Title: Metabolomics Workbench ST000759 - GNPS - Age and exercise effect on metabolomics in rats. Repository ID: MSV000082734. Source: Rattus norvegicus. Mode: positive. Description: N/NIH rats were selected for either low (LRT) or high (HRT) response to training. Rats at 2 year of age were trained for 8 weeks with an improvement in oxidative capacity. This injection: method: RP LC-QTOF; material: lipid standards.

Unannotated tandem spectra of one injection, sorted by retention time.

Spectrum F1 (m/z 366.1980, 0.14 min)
279.0801=999;
88.1089=419;
201.0351=153;
349.2649=47;
306.1471=46

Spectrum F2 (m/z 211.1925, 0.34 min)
88.1088=999;
129.0454=110

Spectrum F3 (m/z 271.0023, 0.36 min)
271.0020=999;
188.9964=788;
104.9935=559;
186.9947=412;
226.9883=406;
106.9964=348;
144.9861=197;
62.9852=149;
128.9523=137;
210.9638=126;
187.9965=84;
253.0364=65;
88.9828=58;
189.0543=56;
105.9959=47

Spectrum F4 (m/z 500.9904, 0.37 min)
500.9940=999;
268.9967=507;
418.9876=421;
186.9931=413;
254.9763=224;
337.0499=97;
440.9818=93;
432.9921=92;
255.0527=92;
104.9901=88;
269.0204=72;
351.0011=66;
336.9738=65;
336.9903=49;
104.9963=36;
172.9770=35;
298.9326=31;
433.0146=28

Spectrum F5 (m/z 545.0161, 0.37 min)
545.0173=999;
299.0098=815;
135.0013=538;
463.0099=428;
268.9978=212;
381.0945=114;
217.0085=110;
299.0844=101;
433.0009=87;
381.0201=81;
342.9441=69;
217.0882=61;
186.9978=46;
320.9248=45;
164.9175=43;
484.9216=37;
402.9158=33

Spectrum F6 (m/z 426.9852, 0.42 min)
344.9787=999;
262.9825=959;
262.8947=471;
306.8469=226;
329.2443=176;
304.8783=169;
258.9387=156;
88.1096=151;
189.0630=133;
104.9944=99;
101.1117=97;
320.8319=58;
164.9220=41

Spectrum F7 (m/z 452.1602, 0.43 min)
239.1478=999;
353.2747=685;
435.2064=518;
88.1145=404;
435.1563=207;
435.3683=207;
434.1676=207;
417.3240=203;
392.2024=197;
349.1315=186;
89.0600=47

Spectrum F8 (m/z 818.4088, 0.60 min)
415.2108=999;
432.2360=514;
818.4095=315;
387.1797=268;
404.2066=139;
119.0854=112;
281.1382=47

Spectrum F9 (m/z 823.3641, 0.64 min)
437.1928=999;
823.3653=325;
409.1631=238

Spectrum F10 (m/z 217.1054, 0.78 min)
217.1033=999;
98.9758=701;
157.0157=245;
173.0790=88;
54.9893=86;
139.0312=63;
118.0862=58;
71.9554=57;
143.0819=48;
158.0157=39;
155.0605=33;
55.0587=30

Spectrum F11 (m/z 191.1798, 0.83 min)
191.1817=999;
91.0532=586;
135.1273=483;
121.0995=378;
145.0987=327;
149.1319=265;
77.0406=238;
130.8906=186;
105.0737=185;
110.1037=171;
174.1026=143;
135.1116=126;
113.9498=125;
89.9056=103;
133.0922=63;
119.0843=59;
107.0886=56

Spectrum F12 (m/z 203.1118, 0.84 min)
82.9999=999;
143.0542=779;
203.1112=691;
101.0097=263;
143.0732=157;
143.0173=146;
101.0021=105;
111.0094=83

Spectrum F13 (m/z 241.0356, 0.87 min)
180.9786=999

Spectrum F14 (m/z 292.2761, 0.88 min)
292.2751=999;
232.0536=219;
171.9940=186;
172.0256=130;
244.2511=98;
232.0159=95;
123.0845=69;
274.2174=69;
233.0710=64;
131.9606=60;
172.0417=55;
244.2644=49;
185.1496=42;
100.1156=42;
113.9549=33;
149.0751=25;
275.2184=17;
275.2629=17

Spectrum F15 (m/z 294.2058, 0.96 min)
174.0077=999;
294.2051=913;
161.0961=819;
113.9512=819;
221.1182=818;
131.9608=551;
277.1789=516;
203.1074=502;
234.0662=450;
173.9717=196;
179.1044=162;
157.0496=154;
234.0370=148;
155.9959=132;
277.1558=124;
175.1129=115;
235.1728=98;
277.2284=86

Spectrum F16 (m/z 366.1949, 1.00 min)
279.0941=999;
88.1130=389;
366.1982=208;
201.0505=61;
223.1074=50;
282.1783=48;
306.1475=42

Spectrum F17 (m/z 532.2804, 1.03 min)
532.2787=999;
515.3585=588;
433.1766=157;
100.1140=151;
515.3845=120;
277.2192=82;
133.0900=79;
403.2328=68;
298.9618=52;
412.0217=46;
57.0726=46;
403.2486=46;
165.0934=39;
177.1151=35;
177.1000=30;
88.1135=28;
121.0657=25

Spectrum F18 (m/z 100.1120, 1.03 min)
55.0576=999;
83.0878=876;
100.1142=837

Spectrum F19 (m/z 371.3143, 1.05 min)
59.0626=999;
371.3177=779;
268.2637=745;
129.0521=302;
88.1133=207;
353.2049=127;
336.1788=124;
241.1829=105;
147.0626=103;
310.8817=90;
101.0563=68;
111.0436=60;
89.1135=48

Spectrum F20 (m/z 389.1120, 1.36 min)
207.0319=999;
223.0624=890;
281.0494=743;
297.0840=462;
149.0430=278;
355.0726=159;
389.1074=146;
345.0252=137;
263.0206=109;
371.1080=100;
167.0596=95;
372.3123=90;
266.9951=85;
328.9255=82;
248.9959=74;
190.9937=72;
133.0115=67;
265.0201=59

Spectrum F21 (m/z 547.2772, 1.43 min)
547.2792=999;
530.3746=222;
59.0640=106;
486.9837=76;
291.2356=35;
403.2331=32;
119.0864=29;
133.0838=26;
421.0140=23;
336.2536=21;
292.2415=21;
467.4039=20;
177.1068=15;
486.9017=15;
485.0256=15;
221.1341=14;
383.1388=13;
248.2151=11

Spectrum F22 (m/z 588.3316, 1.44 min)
588.3281=999;
100.1129=123;
489.2280=113;
249.1093=20;
105.0707=12;
369.1766=9;
528.1852=7;
369.1624=7;
119.0467=7;
83.0909=6;
88.1135=6

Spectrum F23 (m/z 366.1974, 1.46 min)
279.0937=999;
88.1128=330;
366.2003=292;
201.0468=167;
349.2046=55

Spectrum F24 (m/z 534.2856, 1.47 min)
534.2814=999;
489.2248=534;
105.0728=102;
369.1671=96;
281.0573=78;
161.1012=68;
249.1184=67;
129.0538=47;
473.9874=45;
383.1490=41;
369.2017=40;
119.0500=38;
327.2816=37;
203.1028=37;
413.1679=34;
249.1019=33;
414.9509=32

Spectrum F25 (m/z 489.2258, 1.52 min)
489.2318=999;
105.0700=227;
249.1111=175;
429.0059=153;
369.1759=124;
472.3372=107;
366.9772=71;
322.9109=66;
102.1296=50;
369.1618=47;
119.0458=47;
88.1167=40;
428.9676=25;
368.9509=24;
366.8907=24;
260.8950=20;
88.1088=12

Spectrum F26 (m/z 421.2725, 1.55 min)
257.0051=999;
169.0253=954;
361.0508=712;
338.9751=419;
112.9988=388;
256.9698=343;
300.9954=232;
180.9817=144;
300.9403=139;
360.9842=102;
361.0834=102;
314.0033=95;
298.9566=93;
338.9615=74;
300.9811=70;
146.9766=65;
198.9568=57

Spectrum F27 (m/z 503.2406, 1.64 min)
503.2398=999;
119.0868=177;
105.0681=140;
323.2221=73;
133.0643=69;
420.9742=67;
369.1724=62;
406.3702=49;
249.1218=38;
247.0965=38;
383.1380=32;
380.7961=32;
320.8728=15;
104.9930=8

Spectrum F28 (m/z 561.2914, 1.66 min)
561.2944=999;
59.0629=102;
499.2154=85;
501.1116=43;
246.9647=26;
411.1428=15;
397.1787=11;
383.1394=11;
500.9410=8;
440.9706=8;
396.8089=7;
282.0523=6;
274.8830=6

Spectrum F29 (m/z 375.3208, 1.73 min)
375.3224=999;
256.9663=320;
88.1130=76;
315.0016=67;
172.1336=60;
155.1094=46;
314.9228=40;
188.1919=39;
315.0272=33;
194.9150=32;
188.1300=30;
274.1571=26;
358.2205=26;
315.0747=25;
314.9566=23;
316.9966=21;
59.0634=20;
255.0458=19

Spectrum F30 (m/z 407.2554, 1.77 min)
407.2524=999;
155.0114=516;
286.9209=244;
214.9528=238;
346.9622=134;
346.9992=134;
244.8943=127;
286.9827=122;
100.1165=117;
347.0653=101;
284.9282=91;
149.0261=88;
242.9468=84;
365.1823=69;
88.1106=68;
224.0639=67;
328.9123=65;
329.1453=65

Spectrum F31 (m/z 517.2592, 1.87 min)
517.2572=999;
458.2938=824;
482.0788=399;
119.0836=266;
457.2872=113;
59.0624=95;
404.0311=93;
466.0437=83;
458.2720=72;
327.9533=56;
414.2744=47

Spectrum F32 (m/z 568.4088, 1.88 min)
510.3548=999;
568.4080=127;
184.0732=126;
492.3438=73

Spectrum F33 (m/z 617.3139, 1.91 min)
532.3361=999;
617.3154=623;
473.2604=349;
518.2608=119

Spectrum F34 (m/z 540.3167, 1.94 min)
540.3190=999;
532.3445=145;
473.2494=102;
146.9804=76;
488.7526=69;
86.0989=44;
133.0804=36;
104.1106=32

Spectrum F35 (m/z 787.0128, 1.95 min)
532.3381=999;
473.2641=279;
787.0088=189

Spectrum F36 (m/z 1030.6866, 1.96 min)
1030.6862=999;
1019.7081=110;
510.3547=39;
532.3432=22;
524.3615=18;
1027.4094=15;
776.0196=13;
938.5845=12;
1027.3713=8;
184.0699=8;
532.3243=6

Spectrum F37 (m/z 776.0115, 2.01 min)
532.3362=999;
510.3544=688;
776.0128=505;
473.2619=190;
492.3414=69;
184.0730=59;
104.1082=52

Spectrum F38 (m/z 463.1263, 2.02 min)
281.0514=999;
207.0326=532;
223.0635=521;
297.0844=407;
463.1327=390;
355.0677=388;
371.1015=258;
267.0013=203;
342.0203=111;
430.0896=102;
445.1308=69;
149.0422=67;
265.0260=67;
341.0196=53;
298.9430=47;
133.0096=44

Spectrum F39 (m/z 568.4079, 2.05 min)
510.3533=999;
184.0733=945;
492.3464=83

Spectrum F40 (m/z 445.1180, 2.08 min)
341.0166=999;
445.1232=969;
429.0909=744;
296.9933=400;
322.9585=245;
385.2313=196;
147.0669=171;
384.9577=161;
384.8463=143;
281.0447=122;
322.9889=114;
385.0221=89;
382.8774=89;
262.9596=88;
236.9722=84;
340.9793=84;
324.9898=82;
278.8969=76

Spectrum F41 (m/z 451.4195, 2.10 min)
352.3212=999;
451.4262=732;
100.1124=300;
335.2973=206;
391.2886=121;
88.1133=48

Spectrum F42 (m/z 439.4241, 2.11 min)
439.4242=999;
88.1134=656;
376.3210=135;
379.2372=128;
422.3514=111;
352.3170=105;
318.9793=71;
422.3101=51;
421.2506=47;
379.1648=44;
327.2878=35;
319.0231=30;
88.0805=27;
250.1691=27

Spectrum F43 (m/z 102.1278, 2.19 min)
102.1292=999;
60.0475=674;
60.0844=270

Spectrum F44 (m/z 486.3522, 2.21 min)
486.3503=999;
88.1132=649;
217.9647=32

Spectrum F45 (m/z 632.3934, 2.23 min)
632.3926=999;
102.1286=225;
60.0832=35;
119.0883=25;
100.1129=23

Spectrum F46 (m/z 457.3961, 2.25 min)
457.3948=999;
100.1124=356;
88.1148=263;
397.2920=171;
397.2351=148;
397.1890=134;
397.0593=111;
328.2927=88;
359.9411=88;
323.2213=83;
198.9903=78;
232.9499=78;
396.9091=74;
59.0627=66;
440.2673=63;
277.0253=62;
423.2459=57;
132.1408=53

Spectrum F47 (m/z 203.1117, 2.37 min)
83.0003=999;
143.0546=928;
101.0089=873;
102.0903=303;
186.1123=212;
185.0366=127;
143.0230=111;
142.9901=74;
128.9496=70

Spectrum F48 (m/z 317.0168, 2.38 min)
256.9657=999;
196.9167=242;
257.2622=153;
98.9772=111;
257.0001=84;
214.9513=75;
196.9762=71;
196.9403=61;
256.2587=56

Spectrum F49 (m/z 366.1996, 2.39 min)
279.0940=999;
88.1132=425;
366.1974=319;
201.0472=140;
306.1625=44

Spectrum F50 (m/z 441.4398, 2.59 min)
441.4418=999;
88.1140=822;
172.9417=42

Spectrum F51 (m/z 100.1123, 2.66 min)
55.0570=999;
100.1136=868;
83.0868=791

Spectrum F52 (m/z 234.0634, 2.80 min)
113.9510=999;
174.0070=570;
131.9609=531;
217.1072=354;
173.0785=87;
173.9750=81;
69.9642=75;
155.9958=75;
155.0720=56;
111.0452=54

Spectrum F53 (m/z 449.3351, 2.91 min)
449.3389=999;
59.0630=512;
389.0124=34;
88.1140=25

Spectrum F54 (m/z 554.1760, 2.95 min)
371.1010=999;
355.0696=750;
554.1743=264;
223.0629=262;
281.0504=251;
266.9990=221;
207.0322=114;
537.1481=92;
297.0826=56;
519.1387=50

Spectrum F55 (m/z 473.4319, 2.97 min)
473.4295=999;
88.1132=961

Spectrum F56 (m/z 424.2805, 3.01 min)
424.2810=999;
239.1481=513;
237.1476=225;
407.3449=132;
133.0895=114;
422.2750=85;
89.0609=78;
325.2825=45;
96.9935=41;
266.1436=41;
337.1835=30

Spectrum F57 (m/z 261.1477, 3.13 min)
98.9757=999;
141.0390=511;
139.9948=509;
201.0685=203;
177.0661=191;
159.0374=181;
141.0073=170;
226.1574=144;
140.9575=57

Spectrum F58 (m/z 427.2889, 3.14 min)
427.2856=999;
175.0450=281;
293.2334=159;
262.9849=75;
338.9739=68;
409.2882=56;
367.2819=53;
353.2165=52;
100.1145=51;
344.9920=29;
82.9457=28;
80.9487=25;
323.0350=17

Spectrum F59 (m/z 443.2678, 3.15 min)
443.2627=999;
309.2108=782;
383.2472=141;
323.2283=52

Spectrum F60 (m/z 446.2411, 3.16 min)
309.2113=999;
446.2407=786;
102.1278=169;
383.2389=168;
100.1152=106;
101.1154=91;
353.2324=76;
88.1095=51;
310.2110=48
